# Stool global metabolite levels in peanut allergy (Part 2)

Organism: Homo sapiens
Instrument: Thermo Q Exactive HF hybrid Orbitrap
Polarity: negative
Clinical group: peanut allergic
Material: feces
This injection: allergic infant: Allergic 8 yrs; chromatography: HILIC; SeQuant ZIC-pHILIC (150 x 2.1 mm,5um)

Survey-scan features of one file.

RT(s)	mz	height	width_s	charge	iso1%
628	103.9979	4.3e4	17	-	-
629	96.9764	4.4e4	9	-	-
631	115.0028	1.9e5	19	-	-
631	79.5300	5.2e4	16	-	-
631	200.1046	4.5e4	33	-	-
631	144.0296	4.5e4	8	-	-
631	97.0648	4.2e4	11	-	-
632	203.0921	2.5e5	29	1	11
632	359.1711	1.8e5	15	-	-
632	313.0564	9.7e4	15	-	-
632	159.0302	8.7e4	11	-	-
632	226.0719	8.4e4	41	-	-
632	215.0920	8.3e4	18	-	-
632	329.1605	5.6e4	18	-	-
632	148.0430	5.5e4	32	-	-
632	357.1917	5.4e4	29	-	-
633	195.9741	2.1e5	15	-	-
633	115.0755	1.9e5	25	-	-
633	166.0537	1.8e5	40	-	-
633	209.0663	1.5e5	36	1	13
633	205.0350	1.5e5	17	-	-
633	129.0550	1.3e5	24	-	-
633	281.0877	9.2e4	20	-	-
633	234.0438	8.7e4	21	-	-
633	119.0340	8.6e4	14	-	-
633	88.0391	7.3e4	22	-	-
633	171.1386	7.1e4	79	-	-
633	178.0919	5.2e4	14	-	-
633	155.0707	4.3e4	13	-	-
633	128.0345	4.2e4	6	-	-
635	101.0235	1.2e5	25	-	-
635	131.0343	1.0e5	20	-	-
635	272.0622	7.6e4	21	-	-
635	80.0106	6.7e4	111	-	-
635	311.1499	6.1e4	18	-	-
635	347.1194	4.5e4	12	-	-
635	373.1866	4.3e4	22	-	-
636	121.0287	8.1e4	6	-	-
636	90.0267	5.4e4	43	-	-
636	239.1146	5.2e4	15	-	-
636	118.3914	4.5e4	7	-	-
637	166.9569	5.1e4	43	-	-
639	375.1142	1.1e5	14	1	12
639	115.0030	7.5e4	6	-	-
639	239.1154	4.2e4	13	-	-
640	159.0291	1.4e5	13	-	-
640	331.0883	8.9e4	10	-	-
640	339.0741	5.2e4	10	-	-
640	89.0080	4.3e4	11	-	-
641	233.1028	1.4e5	21	-	-
641	111.0191	1.1e5	28	-	-
641	306.1196	5.9e4	33	-	-
641	172.0720	4.8e4	13	-	-
642	272.0778	7.5e4	64	-	-
642	155.0092	7.4e4	15	-	-
642	98.0238	4.7e4	30	-	-
644	165.0777	1.1e5	15	-	-
645	123.9014	7.3e4	10	-	-
645	210.0769	7.2e4	22	-	-
645	91.0389	6.8e4	13	-	-
646	278.1245	2.3e5	19	-	-
646	307.0671	8.6e4	21	-	-
646	230.0127	8.4e4	18	-	-
646	301.1655	6.1e4	25	-	-
646	119.0533	5.8e4	5	-	-
646	345.1036	5.4e4	17	-	-
646	165.0027	5.0e4	11	-	-
646	148.0432	5.0e4	35	-	-
648	351.0849	8.4e4	28	-	-
648	353.0891	4.9e4	12	-	-
648	271.0821	4.3e4	17	-	-
648	142.5538	4.3e4	11	-	-
649	258.1097	1.5e5	18	-	-
649	255.0719	1.5e5	16	-	-
649	275.1249	1.3e5	20	-	-
649	224.0561	1.2e5	24	-	-
649	284.1252	1.0e5	18	-	-
649	290.0340	7.6e4	21	-	-
649	139.0507	6.0e4	15	-	-
651	95.9790	7.5e4	39	-	-
651	392.0988	6.3e4	15	-	-
651	241.1230	6.1e4	16	-	-
651	128.0346	4.2e4	20	-	-
652	142.0522	2.5e5	16	-	-
652	231.0982	2.0e5	17	-	-
652	123.0604	1.9e5	17	-	-
652	158.0429	7.7e4	14	-	-
652	74.0236	7.5e4	13	-	-
652	277.1670	6.4e4	15	-	-
652	123.9013	5.5e4	7	-	-
654	232.0824	2.1e5	21	-	-
654	169.0501	1.7e5	16	-	-
654	115.0755	8.5e4	18	-	-
654	316.0788	8.1e4	14	-	-
654	316.0951	7.3e4	17	1	28
654	87.0077	6.5e4	25	-	-
654	255.0510	5.0e4	16	-	-
654	140.0322	4.5e4	10	-	-
655	123.0607	2.5e5	12	-	-
655	200.0560	2.4e5	17	-	-
655	143.0343	1.7e5	34	-	-
655	171.0293	1.1e5	9	-	-
655	191.0194	1.1e5	14	-	-
655	146.0563	7.1e4	6	-	-
655	328.9950	6.5e4	23	-	-
655	202.0326	6.1e4	14	-	-
655	119.0342	6.0e4	10	-	-
655	132.0659	5.4e4	22	-	-
655	126.0369	4.7e4	13	-	-
657	118.0269	1.4e5	14	-	-
657	303.1197	9.1e4	19	-	-
657	118.0736	7.2e4	16	-	-
657	295.0603	7.1e4	16	-	-
657	182.0567	5.2e4	13	-	-
657	240.0511	4.4e4	24	-	-
658	131.0342	2.5e5	16	-	-
658	199.0607	5.4e4	44	-	-
658	138.0190	5.4e4	26	-	-
659	143.1071	1.4e5	64	-	-
659	160.0974	1.0e5	16	-	-
659	185.0452	8.8e4	30	-	-
659	130.0501	7.8e4	11	-	-
659	309.1093	4.3e4	14	-	-
661	146.0563	1.3e5	12	-	-
661	195.0014	5.8e4	13	-	-
661	141.5087	5.1e4	10	-	-
661	165.0548	4.8e4	23	-	-
661	176.0435	4.7e4	10	-	-
661	199.1701	4.6e4	13	-	-
661	92.0206	4.4e4	15	-	-
662	165.0577	1.0e5	11	-	-
662	95.9792	6.2e4	10	-	-
662	243.0983	5.4e4	26	-	-
662	195.1009	4.3e4	13	-	-
664	130.0502	8.4e4	10	-	-
664	131.0706	5.0e4	20	-	-
664	96.9764	4.1e4	40	-	-
665	261.0615	7.1e4	36	-	-
665	141.5092	7.0e4	8	-	-
665	119.0338	6.7e4	25	-	-
665	103.0504	5.4e4	14	-	-
666	88.0539	2.0e5	13	-	-
666	101.0234	1.7e5	35	-	-
666	231.1492	1.4e5	15	-	-
666	345.1552	1.2e5	22	-	-
666	229.0827	1.0e5	56	-	-
666	217.0459	5.6e4	16	-	-
666	195.0989	5.3e4	20	-	-
666	89.0386	4.7e4	22	-	-
668	305.1354	2.7e5	16	1	15
668	262.0390	1.3e5	33	-	-
668	194.0455	1.2e5	16	-	-
668	211.0278	5.6e4	13	-	-
668	135.0444	5.1e4	28	-	-
668	299.1500	4.6e4	31	-	-
668	287.1501	4.5e4	13	-	-
668	307.0671	4.2e4	17	-	-
669	237.0614	2.7e5	29	1	10
669	248.0774	2.3e5	16	-	-
669	242.0127	1.5e5	18	-	-
669	164.9804	1.2e5	16	-	-
669	485.1929	1.1e5	13	1	28
669	182.0453	5.6e4	19	-	-
669	123.9014	5.5e4	18	-	-
669	185.0448	5.5e4	14	-	-
669	89.0081	5.3e4	30	-	-
669	117.0185	4.6e4	19	-	-
669	276.0724	4.3e4	9	-	-
669	128.0344	4.2e4	20	-	-
670	171.0294	2.1e5	20	1	5
670	203.0556	2.1e5	30	1	13
670	207.0329	1.6e5	14	-	-
670	245.0777	1.6e5	17	-	-
670	213.0765	1.1e5	14	-	-
670	159.0770	8.6e4	13	-	-
670	244.0825	8.3e4	19	-	-
670	276.1089	7.0e4	14	-	-
670	184.0610	6.4e4	19	-	-
670	136.0397	6.0e4	28	-	-
670	156.0551	5.3e4	5	-	-
670	264.1088	4.8e4	17	-	-
670	306.0906	4.6e4	8	-	-
670	253.0564	4.4e4	30	-	-
670	94.9627	4.4e4	49	-	-
670	92.0206	4.2e4	18	-	-
672	177.0222	1.6e5	17	-	-
672	212.0561	1.0e5	33	-	-
672	92.0466	7.3e4	13	-	-
672	240.5152	7.2e4	13	-	-
672	268.1036	6.2e4	10	-	-
672	90.0265	5.4e4	36	-	-
672	103.9981	5.2e4	13	-	-
672	126.0551	4.5e4	19	-	-
673	111.0192	1.2e5	22	-	-
673	129.0549	1.1e5	17	-	-
673	141.0161	4.7e4	6	-	-
674	231.1521	1.5e5	13	-	-
674	146.0130	9.6e4	14	-	-
674	159.0294	9.2e4	15	-	-
674	92.0463	8.9e4	14	-	-
